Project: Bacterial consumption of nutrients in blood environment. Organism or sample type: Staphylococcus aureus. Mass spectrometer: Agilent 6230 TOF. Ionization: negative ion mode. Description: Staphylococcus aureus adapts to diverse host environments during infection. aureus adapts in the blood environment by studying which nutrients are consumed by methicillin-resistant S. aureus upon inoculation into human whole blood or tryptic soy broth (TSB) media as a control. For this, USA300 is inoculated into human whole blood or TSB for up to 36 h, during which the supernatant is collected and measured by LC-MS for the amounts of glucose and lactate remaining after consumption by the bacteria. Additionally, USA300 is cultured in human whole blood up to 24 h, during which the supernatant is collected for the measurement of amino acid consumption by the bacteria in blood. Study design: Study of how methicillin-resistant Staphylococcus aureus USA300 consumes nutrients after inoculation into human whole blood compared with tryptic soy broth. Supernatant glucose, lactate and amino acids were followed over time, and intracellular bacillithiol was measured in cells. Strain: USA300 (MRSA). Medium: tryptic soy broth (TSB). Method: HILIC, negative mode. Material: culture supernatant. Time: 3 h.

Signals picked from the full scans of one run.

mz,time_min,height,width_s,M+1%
519.240,9.00,1.1e4,28,31
394.064,9.00,6.1e3,22,-
326.077,9.01,9.2e3,15,-
284.129,9.01,6.7e3,17,-
310.102,9.03,1.5e4,22,25
805.354,9.03,1.4e4,13,47
298.009,9.03,9.4e3,7,-
608.340,9.03,9.0e3,20,-
280.110,9.05,2.4e4,35,-
215.045,9.05,1.6e4,5,-
282.036,9.05,1.5e4,9,-
791.339,9.05,1.3e4,14,50
365.997,9.05,7.6e3,9,-
208.082,9.05,7.3e3,49,-
350.023,9.05,6.9e3,8,-
448.162,9.05,6.4e3,11,-
181.976,9.06,7.0e3,41,-
141.923,9.06,6.8e3,187,-
775.344,9.08,1.7e4,14,44
573.315,9.08,1.2e4,55,-
278.090,9.08,9.5e3,21,-
378.092,9.08,7.8e3,22,-
406.193,9.10,1.6e4,28,-
129.968,9.10,1.3e4,108,-
963.550,9.10,1.3e4,27,67
796.330,9.10,1.2e4,12,-
475.220,9.10,9.7e3,24,42
276.068,9.10,9.6e3,43,-
90.137,9.10,7.5e3,8,-
405.184,9.10,7.0e3,16,-
812.304,9.10,6.5e3,11,43
355.195,9.13,9.8e3,18,-
202.082,9.13,8.2e3,15,-
89.024,9.15,2.9e4,95,-
374.131,9.15,2.5e4,13,-
253.093,9.15,1.7e4,32,-
549.180,9.16,2.1e4,11,29
248.034,9.16,1.0e4,5,-
587.133,9.16,6.4e3,28,-
152.047,9.18,1.7e4,12,-
154.040,9.18,9.2e3,36,-
571.162,9.18,9.1e3,8,31
162.076,9.20,4.6e4,13,8
230.064,9.20,1.4e4,12,-
783.353,9.21,8.5e3,13,40
343.121,9.21,8.4e3,10,-
232.025,9.23,3.1e4,12,-
532.251,9.23,1.9e4,12,40
417.188,9.23,1.1e4,7,42
567.239,9.23,6.5e3,11,-
357.165,9.23,6.2e3,10,-
398.153,9.25,3.8e4,11,21
300.012,9.25,3.2e4,10,13
474.182,9.25,1.3e4,24,-
200.015,9.25,1.2e4,12,-
372.137,9.25,9.4e3,14,-
344.106,9.25,8.4e3,11,-
278.030,9.25,8.1e3,11,-
601.238,9.25,6.9e3,10,-
221.997,9.25,6.5e3,11,-
435.198,9.26,3.2e4,10,25
611.261,9.26,1.2e4,14,-
351.083,9.26,6.2e3,7,-
475.211,9.28,8.3e3,7,-
1037.998,9.28,7.6e3,62,-
388.146,9.30,4.7e4,11,26
396.163,9.30,2.0e4,20,21
324.114,9.30,1.3e4,19,-
529.261,9.30,9.8e3,13,41
462.186,9.30,9.0e3,9,-
574.266,9.30,8.9e3,6,-
415.180,9.30,7.7e3,7,-
218.960,9.30,7.4e3,11,-
323.128,9.30,7.0e3,12,-
410.130,9.30,6.0e3,8,-
292.064,9.31,5.1e4,34,-
544.211,9.31,2.8e4,9,33
290.119,9.31,1.0e4,45,-
744.334,9.31,1.0e4,11,40
564.195,9.31,6.1e3,11,-
288.121,9.33,2.5e4,41,-
385.134,9.35,2.9e4,10,19
402.116,9.35,2.8e4,14,-
573.296,9.35,1.4e4,26,-
415.193,9.35,7.9e3,10,-
589.311,9.35,6.9e3,84,-
326.095,9.35,6.8e3,16,-
377.101,9.35,6.4e3,11,-
609.248,9.35,6.3e3,19,-
376.105,9.35,6.0e3,15,-
453.121,9.36,1.7e4,9,28
375.106,9.36,1.3e4,9,-
622.355,9.36,1.1e4,10,-
216.044,9.36,9.3e3,29,-
245.076,9.36,8.9e3,6,-
469.098,9.36,6.4e3,10,-
426.125,9.38,8.3e3,9,-
307.144,9.38,6.1e3,6,-
373.067,9.40,3.8e4,16,-
404.141,9.40,3.5e4,9,22
555.244,9.40,2.3e4,10,28
440.119,9.40,9.0e3,7,-
289.119,9.40,8.8e3,19,-
327.093,9.41,8.6e3,12,-
333.139,9.43,4.3e4,10,-
431.138,9.43,2.2e4,10,-
369.117,9.45,3.6e4,9,-
574.283,9.45,7.7e3,5,-
583.247,9.45,7.4e3,7,-
309.097,9.45,6.5e3,8,-
576.268,9.46,3.6e4,11,36
371.120,9.46,2.5e4,9,-
297.081,9.46,2.3e4,10,-
571.237,9.46,1.3e4,8,32
704.302,9.46,7.0e3,4,-
884.398,9.48,2.9e4,10,44
333.078,9.48,2.0e4,11,-
372.110,9.48,1.2e4,7,-
642.201,9.48,1.2e4,7,-
323.059,9.48,1.0e4,5,-
651.221,9.48,9.6e3,12,-
703.234,9.48,8.6e3,12,-
644.247,9.48,8.4e3,12,-
498.199,9.48,8.3e3,7,-
448.170,9.48,8.2e3,7,-
563.230,9.48,6.8e3,10,-
635.247,9.50,3.7e4,10,35
620.216,9.50,3.7e4,9,31
531.195,9.50,2.7e4,6,32
417.127,9.50,2.7e4,7,-
906.382,9.50,1.4e4,11,44
569.231,9.50,1.3e4,6,-
525.189,9.50,1.0e4,6,-
499.218,9.50,1.0e4,4,36
374.096,9.50,6.9e3,4,-
328.089,9.51,1.7e4,8,-
851.362,9.51,1.6e4,8,47
824.381,9.51,1.5e4,8,47
584.301,9.51,1.2e4,12,40
873.345,9.51,1.1e4,9,48
585.224,9.51,7.3e3,10,-
928.363,9.51,6.7e3,13,51
438.233,9.51,6.4e3,8,-
654.294,9.51,6.4e3,16,-
711.229,9.51,6.4e3,6,54
693.207,9.51,6.1e3,12,-
460.202,9.51,6.0e3,15,-
522.230,9.53,2.0e4,8,34
976.545,9.53,7.9e3,14,61
474.202,9.55,6.4e3,12,-
370.122,9.56,4.3e4,11,-
495.297,9.56,7.1e3,27,-
324.115,9.58,2.4e4,10,-
513.265,9.58,1.8e4,8,-
314.088,9.58,1.3e4,10,-
490.240,9.60,2.1e4,9,-
516.212,9.60,1.3e4,10,32
392.106,9.60,1.2e4,8,-
455.100,9.60,8.1e3,14,-
116.927,9.61,1.4e4,121,-
581.218,9.61,1.4e4,10,-
382.117,9.61,8.0e3,11,-
387.112,9.63,2.0e4,11,-
377.084,9.63,1.3e4,12,26
579.207,9.63,1.3e4,11,30
433.118,9.63,1.2e4,12,-
283.102,9.63,7.5e3,15,-
639.177,9.63,7.5e3,5,-
90.132,9.65,7.2e3,6,-
1037.994,9.65,7.2e3,51,-
235.074,9.66,1.7e4,13,-
245.061,9.68,2.9e4,18,20
244.066,9.68,1.1e4,19,-
809.296,9.68,1.0e4,9,47
469.188,9.68,8.4e3,12,-
788.313,9.68,7.4e3,9,-
647.189,9.68,6.1e3,11,-
571.197,9.70,3.8e4,9,28
323.080,9.70,6.6e3,6,-
707.167,9.70,6.1e3,5,-
810.435,9.71,2.5e4,12,45
787.313,9.71,2.3e4,8,36
420.172,9.71,1.3e4,15,-
639.184,9.71,1.1e4,7,40
491.183,9.71,1.0e4,7,-
831.278,9.71,9.3e3,8,35
629.154,9.71,9.2e3,8,-
513.149,9.71,7.6e3,16,-
587.171,9.71,6.6e3,9,-
445.186,9.73,4.1e4,19,25
158.990,9.73,1.8e4,175,-
325.086,9.73,7.4e3,9,-
207.087,9.75,1.3e4,19,-
499.173,9.75,7.8e3,16,33
334.032,9.75,6.2e3,16,-
289.114,9.75,6.0e3,12,-
461.201,9.76,7.3e3,7,-
473.202,9.78,3.3e4,28,26
253.093,9.78,1.9e4,19,-
881.472,9.78,1.4e4,14,46
